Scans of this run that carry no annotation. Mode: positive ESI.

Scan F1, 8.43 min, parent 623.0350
strong (>30%): 477.9881 540.0062 623.0323
medium (5-30%): 331.9537 393.9730 413.9766 415.9717 455.9911 475.9968 478.9913 541.0123 558.0164
weak (<5%): 269.9373 333.9464 353.9580 457.9817

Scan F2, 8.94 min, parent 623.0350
strong (>30%): 540.0046 558.0149 623.0322
medium (5-30%): 331.9550 373.9646 393.9728 413.9765 415.9709 455.9872 457.9842 475.9937 477.9889 478.9821 541.0132

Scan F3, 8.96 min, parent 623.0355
strong (>30%): 540.0055 623.0316
medium (5-30%): 331.9524 393.9735 413.9787 415.9700 455.9851 457.9799 475.9961 477.9906 541.0043 558.0197
weak (<5%): 125.9905 248.9822 311.9500 351.9612 353.9590 373.9682

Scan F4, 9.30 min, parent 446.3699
strong (>30%): 446.3718
medium (5-30%): 123.0422 184.8897 197.0788

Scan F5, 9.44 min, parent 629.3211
strong (>30%): 73.0474 97.0653 121.0637 123.0414 165.0545 209.0788 218.9174 225.0574 226.9518 237.1077 279.1205 281.1016 285.8167 295.1478 311.1527 355.0663 371.1136 627.2903 627.4555

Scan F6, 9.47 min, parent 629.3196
strong (>30%): 179.0671 181.0852 195.0952 207.1000 209.0782 226.9575 242.8389 253.1112 281.0503 283.1497 355.0772 359.0313 373.1611 429.1130

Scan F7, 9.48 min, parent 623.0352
strong (>30%): 540.0069 623.0317
medium (5-30%): 393.9693 413.9720 415.9731 455.9851 475.9924 477.9896 558.0172
weak (<5%): 331.9529 476.9944 541.0111

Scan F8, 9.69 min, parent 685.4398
strong (>30%): 685.4379
medium (5-30%): 90.9783 123.0418 158.9599 163.0732 165.0521 177.0854 195.1021 211.0938 216.9196 223.0935 226.9473 237.1107 251.1258 280.9001 291.1583 307.1507 323.1397 414.7997 683.4391
weak (<5%): 80.9504 125.0482 137.0570 155.1062 179.0659 193.0785 200.9545 209.0808 253.1009 267.1243 329.1707 339.1418 367.1693 380.1805 427.2848 683.5959

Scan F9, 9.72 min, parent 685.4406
strong (>30%): 685.4318
medium (5-30%): 121.0628 123.0408 193.0891 197.0786 209.0788 216.9211 218.9184 221.1132 223.0946 226.9511 235.1325 237.1142 252.8737 253.1584 255.1199 295.1575 311.1475 323.1498 367.1647 423.2049 683.6405

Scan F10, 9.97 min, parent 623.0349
strong (>30%): 477.9875 540.0078 623.0327
medium (5-30%): 90.9773 137.0567 184.8902 200.9505 226.9511 351.9608 393.9700 395.9703 413.9761 415.9731 455.9907 456.9944 475.9998 541.0076 558.0175 620.5068
weak (<5%): 123.0398 158.9675 195.0984 197.0776 216.9214 309.9521 353.9525 414.9772 416.9517 620.4398 621.3445

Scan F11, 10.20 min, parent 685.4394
strong (>30%): 685.4326
medium (5-30%): 123.0400 137.0606 193.0815 209.0734 216.9257 226.9541 237.1094 249.1063 283.1165 295.1577 310.8425 351.1877 352.8041 363.2163 365.1905 381.1715 383.1987 603.3581 683.6166
weak (<5%): 291.0797

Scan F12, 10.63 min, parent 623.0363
strong (>30%): 540.0086 558.0139 623.0323
medium (5-30%): 83.0584 90.9775 103.0109 123.0428 137.0611 158.9662 179.0689 195.0639 200.9489 209.0784 216.9231 221.1180 225.0738 226.9510 237.1126 251.1204 253.1053 283.1151 289.9340 293.1363 331.9507 349.9651 352.9308 353.1573 393.9728 413.9755 415.9729 455.9874 476.0025 477.9870 478.9924 541.0049 620.4485

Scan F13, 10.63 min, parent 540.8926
strong (>30%): 200.9520
medium (5-30%): 90.9756 123.0406 137.0564 179.1067 181.0832 193.0802 195.0920 197.0858 205.0452 221.1133 222.1254 223.0943 226.9485 237.1063 253.1070 253.1446 256.2647 267.1238 293.1336 293.1711 295.1535 311.1475 320.8567 336.9279 371.1825 404.9143 409.2232 481.2401 538.2604 539.2798
weak (<5%): 177.0911 192.0720 289.1349 406.8938 538.3013

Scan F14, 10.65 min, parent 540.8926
strong (>30%): 200.9525
medium (5-30%): 90.9776 123.0408 124.0471 181.0872 193.0823 195.0983 197.0780 226.9522 235.0928 237.1100 251.1266 253.1078 269.1005 279.1195 293.1353 295.1526 309.1668 336.9254 409.1818 538.2825 539.2423
weak (<5%): 90.9995 121.0583 153.0557 196.1001 205.0867 216.9252 223.0931 235.1270 253.1460 267.1234 337.9341 363.1789 405.1877 478.2804

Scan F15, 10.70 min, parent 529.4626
strong (>30%): 529.4616
medium (5-30%): 90.9783 121.0621 123.0418 137.0568 158.9621 191.0307 197.0779 200.9563 209.0778 216.9236 226.9512 277.1461 283.1156 295.1563 527.3409 527.4479

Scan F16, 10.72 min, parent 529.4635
strong (>30%): 90.9770 529.4592
medium (5-30%): 121.0627 123.0420 137.0575 158.9647 181.0793 196.1072 197.0823 207.0991 226.9539 237.1131 267.1247 279.1507 527.4465
weak (<5%): 184.8893

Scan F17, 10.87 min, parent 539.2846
strong (>30%): 200.9522 282.2777
medium (5-30%): 80.9485 90.9781 121.0643 123.0433 177.0922 179.0696 179.0990 181.0831 184.9846 192.0702 193.0860 195.1030 209.0792 221.1182 235.1310 237.1090 249.1108 251.1322 267.1234 281.2914 283.2814 291.1515 295.1613 297.1292 299.3062 311.2949 318.7948 337.1610 349.1978 395.1602 407.2085 483.4155 537.2643 539.2888

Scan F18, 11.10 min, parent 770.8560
strong (>30%): 226.9511
medium (5-30%): 64.9782 90.9775 123.0416 137.0541 158.9617 161.0183 179.0654 193.0856 195.1029 200.9537 205.0483 211.0944 216.9231 218.9185 221.1163 227.9542 235.1253 253.1068 267.1187 277.1745 293.1390 294.9404 298.9727 301.0019 336.9280 362.9270 430.9121 701.3931 767.6797
weak (<5%): 237.1164 251.1253 285.1342 307.1545 352.8957 355.1637

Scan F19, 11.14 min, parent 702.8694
strong (>30%): 226.9517 362.9261
medium (5-30%): 137.0623 158.9644 197.0783 216.9246 227.9522 235.1286 294.9399 295.1516 349.1566 430.9130 699.4188 699.6037 700.4218
weak (<5%): 167.0667 200.9541 273.1488 369.1902 381.1845 407.1982

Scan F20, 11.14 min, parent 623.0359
strong (>30%): 226.9521 477.9913 540.0072 623.0319
medium (5-30%): 80.9495 90.9753 107.9645 123.0412 137.0576 158.9642 179.0657 193.0829 195.0983 197.0759 200.9525 216.9217 293.1349 295.1565 321.1673 323.1505 331.9614 333.9543 335.1760 351.1823 351.9620 352.8930 353.9532 393.9676 395.9665 415.9781 455.9905 476.0059 495.9999 541.0101 558.0120 621.3470

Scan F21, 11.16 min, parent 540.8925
strong (>30%): 200.9517
medium (5-30%): 64.9783 90.9761 121.0642 123.0419 132.9887 163.0724 165.0506 179.0661 179.1057 181.0859 195.0609 197.0778 201.9551 205.0479 209.0766 210.1136 223.0960 226.9552 232.1013 235.1327 237.1085 237.1472 251.1267 256.2625 265.1015 267.1212 282.2815 295.1516 299.3037 309.1319 311.2950 336.9279 351.1776 508.2134

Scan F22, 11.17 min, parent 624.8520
strong (>30%): 622.0284
medium (5-30%): 158.9638 226.9530 540.0062 623.0327
weak (<5%): 123.0418 200.9527 216.9218 477.9934

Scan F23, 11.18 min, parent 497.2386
strong (>30%): 90.9772 158.9642 226.9516
medium (5-30%): 64.9764 83.0602 121.0625 123.0434 163.0728 165.0526 179.0671 181.0866 184.8905 193.0871 195.0993 209.0769 235.0939 237.1100 251.1283 253.1411 269.1332 326.8259 333.1860
weak (<5%): 107.0858 217.8027 225.0714 227.9554 239.0889 263.1284 279.1207 309.1340 363.7907 426.7947 439.2282 494.3094

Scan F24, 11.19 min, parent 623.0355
strong (>30%): 216.9250 226.9511 477.9883 540.0060 623.0328
medium (5-30%): 107.9675 123.0413 137.0565 158.9655 200.9518 218.9182 237.1092 245.1186 249.1097 251.1283 253.1003 289.9446 290.9355 296.1520 307.1493 325.1551 331.9450 352.8973 365.1794 393.9707 413.9922 415.9806 455.9855 475.9974 478.9935 491.2454 494.0097 553.2424 553.4491 558.0201 621.3711

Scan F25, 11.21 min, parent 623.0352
strong (>30%): 200.9538 226.9520 540.0060 558.0153 623.0321
medium (5-30%): 137.0560 147.0032 153.0484 158.9634 184.8889 197.0816 209.0813 216.9199 227.9616 237.1107 268.9610 290.9319 305.1359 331.9562 351.1816 351.9615 381.1876 393.2076 393.9661 413.9757 415.1647 415.9712 455.9885 475.9902 476.9979 477.9902 478.9809 541.0142 619.3482 621.3843 621.4268

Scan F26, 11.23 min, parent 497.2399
strong (>30%): 90.9767 158.9643 226.9518
medium (5-30%): 123.0430 132.9880 138.0635 149.0642 177.0851 179.0665 179.1053 181.0812 193.0819 194.0871 195.0976 197.0774 209.0732 223.0974 235.1297 237.1103 251.1269 273.7948 274.7984 290.7969 291.8353 308.1515 309.1696 318.8004 323.1483 337.1562 351.1723 366.1699 384.2164 431.2154 495.2300 495.2928

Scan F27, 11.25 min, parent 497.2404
strong (>30%): 90.9761 158.9642 226.9535
medium (5-30%): 80.9485 83.0608 123.0434 137.0578 177.0895 179.0654 181.0885 195.0978 207.1039 209.0810 223.0934 235.1283 237.1127 253.1009 273.7955 274.8039 279.1219 290.8033 293.1413 295.1201 318.7909 365.1892 495.2547
weak (<5%): 138.0645 149.0596 163.0027 165.0889 175.0353 193.0890 284.1135 336.8030 339.1413 381.7964

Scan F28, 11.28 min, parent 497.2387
strong (>30%): 90.9770 158.9639 226.9515
medium (5-30%): 95.0477 121.0625 123.0410 124.0453 146.9998 161.0936 177.0915 179.0650 181.0842 193.0832 195.1009 197.0782 207.1020 221.1203 223.0999 237.1118 238.1155 251.0872 253.1096 263.1223 291.1555 293.1317 309.1641 318.7842 336.8051 337.8136 354.8249 494.2253 495.2551 497.2369

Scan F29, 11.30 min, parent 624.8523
strong (>30%): 622.0283
medium (5-30%): 90.9769 226.9519 540.0089 623.0327
weak (<5%): 123.0422 158.9637 200.9534 216.9246 477.9891

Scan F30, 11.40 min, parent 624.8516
strong (>30%): 622.0286
medium (5-30%): 216.9220 226.9513 477.9889 540.0017 558.0193 623.0301
weak (<5%): 90.9771 123.0420 158.9636 200.9515 237.1100 455.9884

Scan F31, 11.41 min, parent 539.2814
strong (>30%): 200.9527
medium (5-30%): 64.9797 83.0596 121.0643 123.0422 151.0723 158.9672 177.0898 179.0670 179.1099 181.0855 193.0835 197.0805 219.1046 223.0934 223.1298 237.1064 249.1102 251.1616 256.2657 265.1012 267.1187 282.2792 293.1323 295.1567 311.1418 311.2890 336.8034 337.1347 349.1598 368.1783 408.7902 409.1516 425.2100 537.2819 537.3446

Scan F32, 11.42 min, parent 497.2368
strong (>30%): 90.9772 158.9639 226.9529
medium (5-30%): 109.1011 123.0403 163.0748 169.0490 181.0842 193.0906 209.0834 237.1068 239.0907 239.1301 245.1136 253.1044 265.1057 318.7934 319.1541 351.1761 408.7885 495.2423
weak (<5%): 83.0591 91.9837 132.9890 165.0489 251.1220 294.1093

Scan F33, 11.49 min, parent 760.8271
strong (>30%): 216.9205 226.9511 352.8978
medium (5-30%): 78.9783 90.9768 103.0139 123.0429 158.9637 165.0526 181.0820 193.0834 197.0836 200.9574 209.0782 211.0908 227.9539 235.1289 237.1110 251.1241 253.1098 253.1378 259.1321 284.9101 294.9344 305.1444 336.9303 349.1594 354.8941 362.9239 378.9176 399.2054 420.8843 430.9121 757.3761 757.6729

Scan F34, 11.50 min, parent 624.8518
strong (>30%): 622.0309
medium (5-30%): 158.9648 200.9503 216.9221 226.9539 477.9916 540.0031 623.0298
weak (<5%): 90.9764 137.0568 181.0813 218.9199

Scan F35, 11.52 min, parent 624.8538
strong (>30%): 622.0283
medium (5-30%): 200.9530 226.9518 477.9920 540.0050 623.0330
weak (<5%): 90.9757 158.9650 216.9237 393.9699 558.0195

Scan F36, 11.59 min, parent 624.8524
strong (>30%): 622.0282
medium (5-30%): 226.9513 540.0076 623.0291
weak (<5%): 90.9765 158.9631 216.9200 218.9229 558.0115

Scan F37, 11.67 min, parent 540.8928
strong (>30%): 200.9519
medium (5-30%): 90.9746 123.0434 158.9660 165.0540 181.0823 195.0958 223.1021 226.9517 237.1112 251.1242 256.2597 284.2960 293.1382 311.2944 336.9246 538.2522 539.3004
weak (<5%): 197.0807 211.1059 253.1050 257.2710 265.1406 267.1232 291.1595 295.1585 309.1671 313.3053 335.1866 351.1741 367.2120

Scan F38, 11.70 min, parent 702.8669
strong (>30%): 226.9521 362.9238
medium (5-30%): 90.9773 123.0397 158.9644 216.9255 218.9236 430.9180
weak (<5%): 125.0237 132.9869 137.0580 165.0509 184.8909 197.0779 209.0838 221.1167 225.1077 231.0611 267.0877 294.9414 343.1786 365.1918 373.1208 435.1444 643.5532 699.6243 701.3351

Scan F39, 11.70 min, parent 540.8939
strong (>30%): 200.9514
medium (5-30%): 64.9784 90.9761 123.0405 137.0590 158.9642 193.0865 195.0992 216.9206 235.1264 238.1222 251.1216 256.2635 295.1546 311.2886 353.1871 425.2142 539.2502
weak (<5%): 83.0626 179.0703 185.8883 227.0319 253.1031

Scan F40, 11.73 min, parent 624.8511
strong (>30%): 622.0292
medium (5-30%): 226.9506 540.0085 623.0341
weak (<5%): 158.9645 200.9568 216.9238 393.9692 477.9926

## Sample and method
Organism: Homo sapiens
Mass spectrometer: maXis
Clinical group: inflammatory bowel disease
Material: feces
Data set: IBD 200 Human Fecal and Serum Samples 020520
